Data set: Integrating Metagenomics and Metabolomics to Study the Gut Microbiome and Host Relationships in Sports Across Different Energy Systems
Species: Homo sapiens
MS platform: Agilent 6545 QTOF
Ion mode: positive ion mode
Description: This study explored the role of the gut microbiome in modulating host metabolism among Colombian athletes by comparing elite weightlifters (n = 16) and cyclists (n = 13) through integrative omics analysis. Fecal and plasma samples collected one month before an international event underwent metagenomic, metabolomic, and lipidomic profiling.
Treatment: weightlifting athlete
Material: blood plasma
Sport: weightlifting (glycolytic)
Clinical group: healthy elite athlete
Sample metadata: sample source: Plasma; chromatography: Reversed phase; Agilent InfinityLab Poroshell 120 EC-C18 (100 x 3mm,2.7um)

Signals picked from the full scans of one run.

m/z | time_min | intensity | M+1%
865.496 | 18.02 | 2.7e3 | 79
192.857 | 18.02 | 2.1e3 | -
84.946 | 18.04 | 5.7e3 | -
98.972 | 18.04 | 4.7e3 | -
87.936 | 18.04 | 4.6e3 | -
502.330 | 18.04 | 2.8e3 | -
91.940 | 18.04 | 2.7e3 | -
726.629 | 18.04 | 2.7e3 | -
812.034 | 18.04 | 2.3e3 | -
764.593 | 18.04 | 2.1e3 | -
801.619 | 18.04 | 2.0e3 | -
725.553 | 18.04 | 1.8e3 | -
740.632 | 18.04 | 1.6e3 | -
185.078 | 18.04 | 1.6e3 | -
729.641 | 18.05 | 2.6e3 | -
764.524 | 18.05 | 2.4e3 | -
215.889 | 18.05 | 2.0e3 | -
729.520 | 18.05 | 1.8e3 | -
715.577 | 18.05 | 1.8e3 | -
900.498 | 18.05 | 1.7e3 | -
96.938 | 18.07 | 3.3e3 | -
661.530 | 18.07 | 3.1e3 | 55
504.345 | 18.07 | 2.8e3 | -
151.871 | 18.07 | 2.5e3 | -
103.954 | 18.07 | 2.2e3 | -
807.636 | 18.07 | 2.0e3 | -
74.938 | 18.09 | 3.7e3 | -
75.954 | 18.09 | 2.7e3 | -
100.976 | 18.09 | 1.9e3 | -
860.548 | 18.09 | 1.7e3 | -
104.107 | 18.09 | 1.5e3 | -
923.496 | 18.10 | 2.9e3 | -
100.968 | 18.10 | 2.4e3 | -
851.550 | 18.10 | 2.2e3 | 68
361.168 | 18.10 | 1.9e3 | -
137.964 | 18.10 | 1.8e3 | -
850.542 | 18.10 | 1.5e3 | -
724.536 | 18.10 | 1.5e3 | -
121.101 | 18.10 | 1.4e3 | -
506.361 | 18.12 | 2.9e3 | -
